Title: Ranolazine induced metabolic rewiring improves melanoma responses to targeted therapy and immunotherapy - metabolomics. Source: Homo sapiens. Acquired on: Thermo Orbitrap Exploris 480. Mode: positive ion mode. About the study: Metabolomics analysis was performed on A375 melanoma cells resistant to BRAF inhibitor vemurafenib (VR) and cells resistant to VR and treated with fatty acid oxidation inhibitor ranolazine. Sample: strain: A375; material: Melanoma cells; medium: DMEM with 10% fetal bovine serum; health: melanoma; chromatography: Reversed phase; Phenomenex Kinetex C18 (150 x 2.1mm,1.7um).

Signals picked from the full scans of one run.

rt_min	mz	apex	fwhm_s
3.80	125.536	8.5e5	4
3.80	129.536	8.4e5	5
3.80	444.764	8.2e5	2
3.80	286.892	7.9e5	2
3.80	318.792	7.5e5	1
3.80	197.001	6.9e5	3
3.80	100.932	6.8e5	2
3.80	291.885	6.7e5	1
3.80	128.951	6.4e5	3
3.80	364.798	6.0e5	2
3.80	127.979	6.0e5	5
3.80	378.243	5.9e5	4
3.80	290.887	5.9e5	2
3.80	346.666	5.7e5	1
3.80	345.931	5.6e5	2
3.80	491.714	5.6e5	1
3.80	96.961	5.6e5	3
3.80	119.025	5.6e5	2
3.80	379.725	5.6e5	4
3.80	249.593	5.5e5	5
3.80	366.798	5.5e5	2
3.80	67.996	5.2e5	3
3.80	137.000	5.0e5	3
3.80	133.033	4.7e5	2
3.80	131.032	4.6e5	2
3.80	164.991	4.1e5	2
3.80	417.740	4.1e5	3
3.80	270.106	4.0e5	3
3.80	429.715	3.9e5	1
3.80	410.751	3.8e5	3
3.80	131.034	3.8e5	4
3.80	651.680	3.7e5	1
3.80	473.713	3.6e5	1
3.80	244.867	3.4e5	2
3.80	101.011	3.3e5	2
3.80	206.014	3.1e5	2
3.80	431.824	3.1e5	2
3.80	503.158	3.0e5	2
3.80	234.460	2.8e5	3
3.80	158.974	2.7e5	3
3.81	188.979	9.8e5	3
3.81	119.528	9.6e5	2
3.81	139.041	9.5e5	4
3.81	140.962	9.2e5	2
3.81	167.986	8.3e5	2
3.81	175.492	8.0e5	3
3.81	332.911	8.0e5	2
3.81	327.918	8.0e5	2
3.81	92.504	8.0e5	3
3.81	142.991	8.0e5	3
3.81	443.756	7.1e5	3
3.81	96.515	6.8e5	4
3.81	184.001	6.4e5	2
3.81	478.705	6.1e5	2
3.81	69.994	5.7e5	1
3.81	412.748	5.4e5	2
3.81	100.014	5.2e5	2
3.81	478.329	5.0e5	3
3.81	143.981	5.0e5	2
3.81	187.981	4.5e5	2
3.81	407.825	4.5e5	2
3.81	303.904	4.5e5	2
3.81	101.509	4.5e5	3
3.81	300.920	4.4e5	2
3.81	222.032	3.8e5	3
3.81	206.018	3.6e5	3
3.81	832.480	3.4e5	2
3.81	81.046	3.1e5	2
3.81	465.707	2.9e5	2
3.81	858.495	2.9e5	2
3.81	201.991	2.8e5	4
3.81	200.972	2.7e5	5
3.81	254.645	2.6e5	4
3.81	164.988	2.4e5	2
3.81	129.979	2.3e5	2
3.81	507.749	2.0e5	3
3.81	415.261	1.1e6	2
3.81	226.012	9.5e5	3
3.81	169.006	7.8e5	3
3.81	117.960	7.6e5	2
3.81	167.012	6.9e5	2
3.81	157.974	6.7e5	2
3.81	133.530	6.6e5	2
3.81	474.211	5.3e5	2
3.81	155.974	4.3e5	4
3.81	428.269	4.2e5	4
3.81	228.008	4.0e5	2
3.81	157.006	3.6e5	4
3.81	313.929	3.2e5	4
3.82	172.006	1.2e6	5
3.82	430.748	1.1e6	2
3.82	394.743	1.0e6	3
3.82	411.740	1.0e6	2
3.82	405.740	9.4e5	3
3.82	89.011	9.2e5	2
3.82	429.213	9.1e5	2
3.82	117.530	8.9e5	4
3.82	213.946	7.9e5	2
3.82	158.986	7.7e5	5
3.82	145.954	6.9e5	3
3.82	108.023	6.3e5	4
3.82	392.259	4.9e5	2
3.82	89.003	4.6e5	3
3.82	113.518	4.5e5	3
3.82	153.993	4.5e5	4
3.82	352.291	3.7e5	5
3.82	487.220	2.9e5	2
3.82	133.031	2.6e5	2
3.82	77.001	2.5e5	4
3.82	416.750	2.1e5	4
3.82	78.999	2.1e5	3
3.82	145.980	2.0e5	2
3.82	100.011	1.0e6	3
3.82	114.967	8.9e5	6
3.82	113.029	8.0e5	3
3.82	113.528	6.7e5	2
3.82	94.546	6.0e5	2
3.82	392.742	5.4e5	3
3.82	405.750	5.0e5	4
3.82	420.277	4.8e5	2
3.82	379.251	4.0e5	3
3.82	380.226	3.9e5	2
3.82	424.748	3.5e5	4
3.82	504.345	3.2e5	4
3.82	378.745	3.0e5	4
3.82	150.996	2.8e5	5
3.82	413.249	2.1e5	3
3.83	343.286	7.1e5	4
3.83	456.168	4.5e5	6
3.83	92.014	3.1e5	5
3.83	196.994	2.1e5	4
3.83	154.986	5.3e5	3
3.83	155.987	4.9e5	4
3.83	427.262	3.4e5	4
3.83	72.937	3.1e5	3
3.83	129.524	2.2e5	2
3.83	414.755	4.6e5	4
3.83	131.022	4.1e5	4
3.83	441.189	3.8e5	7
3.83	119.536	3.2e5	3
3.83	172.977	2.8e5	3
3.83	69.994	2.8e5	3
3.83	102.553	2.6e5	4
3.84	151.035	1.1e6	4
3.84	131.023	4.3e5	2
3.84	114.558	3.9e5	4
3.84	114.526	2.7e5	2
3.84	188.458	2.0e5	2
3.84	133.033	1.8e5	2
3.84	94.546	9.3e5	2
3.84	91.006	8.5e5	5
3.84	119.028	3.5e5	4
3.84	174.999	3.1e5	3
3.84	74.032	3.0e5	5
3.84	96.553	2.6e5	4
3.85	234.132	9.6e5	4
3.85	94.546	5.4e5	4
3.85	417.847	3.7e5	3
3.85	268.661	3.5e5	4
3.85	296.966	3.5e5	2
3.85	74.531	3.3e5	4
3.85	255.939	3.0e5	4
3.85	163.984	2.3e5	2
3.85	704.523	2.0e5	2
3.85	168.016	1.9e5	4
3.85	140.041	1.6e5	4
3.86	154.486	5.7e5	4
3.86	163.491	2.7e5	4
3.86	398.762	2.5e5	3
3.86	503.158	1.3e5	4
3.86	70.013	6.5e5	6
3.86	131.055	2.4e5	4
3.86	93.504	2.2e5	3
3.86	208.039	1.9e5	1
3.86	208.021	1.0e5	4
3.87	95.044	1.1e6	4
3.87	312.943	5.0e5	4
3.87	99.531	3.9e5	6
3.87	83.536	3.7e5	4
3.87	83.517	3.2e5	4
3.87	79.018	2.8e5	2
3.87	125.055	2.4e5	3
3.87	371.264	2.2e5	3
3.87	288.889	2.1e5	2
3.87	89.003	1.8e5	4
3.87	169.046	1.8e5	2
3.87	95.546	1.1e5	2
3.87	289.927	1.1e5	3
3.87	114.961	1.1e5	1
3.87	123.040	6.7e5	4
3.87	102.533	3.7e5	4
3.87	97.991	3.2e5	5
3.87	385.754	3.0e5	3
3.87	84.960	2.3e5	5
3.87	154.995	2.2e5	3
3.87	111.541	2.2e5	3
3.87	115.016	2.1e5	2
3.87	230.890	2.0e5	3
3.87	129.979	1.7e5	5
3.87	133.927	1.6e5	4
